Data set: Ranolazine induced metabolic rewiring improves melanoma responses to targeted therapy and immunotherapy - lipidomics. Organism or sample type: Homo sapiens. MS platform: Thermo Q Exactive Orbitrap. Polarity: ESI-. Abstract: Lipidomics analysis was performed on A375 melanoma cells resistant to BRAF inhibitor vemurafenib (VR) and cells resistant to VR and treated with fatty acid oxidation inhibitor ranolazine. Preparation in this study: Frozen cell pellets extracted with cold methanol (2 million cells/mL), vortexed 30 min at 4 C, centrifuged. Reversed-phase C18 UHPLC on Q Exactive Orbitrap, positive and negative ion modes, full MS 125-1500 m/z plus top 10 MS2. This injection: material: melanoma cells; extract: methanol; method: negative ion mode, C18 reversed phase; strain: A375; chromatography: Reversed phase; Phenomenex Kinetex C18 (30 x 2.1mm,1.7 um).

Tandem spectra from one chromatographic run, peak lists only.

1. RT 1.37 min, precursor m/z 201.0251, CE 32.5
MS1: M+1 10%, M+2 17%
strong (>30%): 59.012
medium (5-30%): 201.025 99.924 157.035
weak (<5%): 82.002 80.973

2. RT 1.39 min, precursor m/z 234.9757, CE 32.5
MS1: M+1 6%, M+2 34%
strong (>30%): 59.012
medium (5-30%): 207.952
weak (<5%): 192.260 148.938 78.851 98.765 147.312 74.323

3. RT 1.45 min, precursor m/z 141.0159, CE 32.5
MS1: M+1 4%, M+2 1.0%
strong (>30%): 59.012

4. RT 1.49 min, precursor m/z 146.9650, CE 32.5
strong (>30%): 61.987

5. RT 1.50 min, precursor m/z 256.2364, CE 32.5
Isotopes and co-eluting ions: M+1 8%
strong (>30%): 256.236
medium (5-30%): 149.824
weak (<5%): 214.210 157.123

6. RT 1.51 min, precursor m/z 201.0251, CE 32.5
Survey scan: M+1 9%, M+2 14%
strong (>30%): 59.012
medium (5-30%): 201.024 99.924 157.035

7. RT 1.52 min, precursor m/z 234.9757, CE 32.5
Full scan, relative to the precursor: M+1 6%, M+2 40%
strong (>30%): 59.012
medium (5-30%): 207.951
weak (<5%): 131.972 74.087 85.951

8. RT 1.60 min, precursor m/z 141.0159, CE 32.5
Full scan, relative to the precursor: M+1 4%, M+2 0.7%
strong (>30%): 59.012

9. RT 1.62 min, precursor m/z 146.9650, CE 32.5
strong (>30%): 61.987

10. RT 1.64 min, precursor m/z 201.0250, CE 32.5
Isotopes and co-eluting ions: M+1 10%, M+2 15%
strong (>30%): 59.012
medium (5-30%): 201.025 99.924 157.035
weak (<5%): 92.101 120.070 91.081 58.931 50.078

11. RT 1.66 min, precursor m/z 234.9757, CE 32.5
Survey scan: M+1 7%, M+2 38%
strong (>30%): 59.012
weak (<5%): 207.952 234.976 52.019 120.044 175.962 211.813 143.086

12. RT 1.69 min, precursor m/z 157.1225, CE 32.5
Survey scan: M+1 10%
strong (>30%): 157.122
medium (5-30%): 113.925 59.012
weak (<5%): 113.096 98.938 85.065 147.164 97.897

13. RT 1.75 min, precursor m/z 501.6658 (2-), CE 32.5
strong (>30%): 78.958 134.046
medium (5-30%): 158.924 96.968 525.474 184.104 120.967 105.665

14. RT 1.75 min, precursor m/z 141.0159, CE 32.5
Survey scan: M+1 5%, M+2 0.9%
strong (>30%): 59.012

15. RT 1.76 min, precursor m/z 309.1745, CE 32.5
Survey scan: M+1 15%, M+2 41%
strong (>30%): 309.174 96.959
weak (<5%): 71.341 144.792 82.649 125.255 59.151

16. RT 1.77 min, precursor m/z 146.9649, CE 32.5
strong (>30%): 61.987

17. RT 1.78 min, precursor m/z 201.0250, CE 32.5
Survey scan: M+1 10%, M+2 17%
strong (>30%): 59.012
medium (5-30%): 201.025 99.925 157.034
weak (<5%): 159.013 61.987

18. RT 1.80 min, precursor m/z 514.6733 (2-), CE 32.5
strong (>30%): 78.958
medium (5-30%): 134.046 1026.906 282.874 989.334 282.904 313.917 361.193 684.441

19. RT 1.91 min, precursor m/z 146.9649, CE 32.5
strong (>30%): 61.987

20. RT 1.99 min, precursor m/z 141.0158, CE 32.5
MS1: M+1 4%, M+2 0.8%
strong (>30%): 59.012

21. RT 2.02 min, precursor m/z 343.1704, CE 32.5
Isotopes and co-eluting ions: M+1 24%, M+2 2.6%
strong (>30%): 211.111 343.170 119.049 106.041
medium (5-30%): 260.168 92.100

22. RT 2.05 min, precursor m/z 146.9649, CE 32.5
strong (>30%): 61.987

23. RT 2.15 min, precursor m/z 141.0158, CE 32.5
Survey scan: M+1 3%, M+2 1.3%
strong (>30%): 59.012

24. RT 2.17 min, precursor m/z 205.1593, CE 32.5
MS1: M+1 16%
strong (>30%): 205.159
weak (<5%): 136.075 92.101 168.030 97.019 50.982

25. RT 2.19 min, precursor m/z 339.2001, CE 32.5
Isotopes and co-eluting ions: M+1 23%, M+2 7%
strong (>30%): 339.199
medium (5-30%): 92.099 329.687 188.233 259.712 186.105
weak (<5%): 74.077

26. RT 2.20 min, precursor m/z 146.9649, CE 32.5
strong (>30%): 61.987

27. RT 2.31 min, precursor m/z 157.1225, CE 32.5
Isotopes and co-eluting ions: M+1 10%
strong (>30%): 157.122
medium (5-30%): 113.925 98.938 113.096 59.012
weak (<5%): 114.933 139.075 97.064 120.038 113.059

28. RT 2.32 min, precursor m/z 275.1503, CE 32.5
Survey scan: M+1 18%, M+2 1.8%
strong (>30%): 201.113 139.112 183.102
medium (5-30%): 275.150 145.924 215.269 255.784 235.100 89.992

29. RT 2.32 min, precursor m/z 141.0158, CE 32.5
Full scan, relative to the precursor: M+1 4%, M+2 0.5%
strong (>30%): 59.012

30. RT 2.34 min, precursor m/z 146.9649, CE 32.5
strong (>30%): 61.987
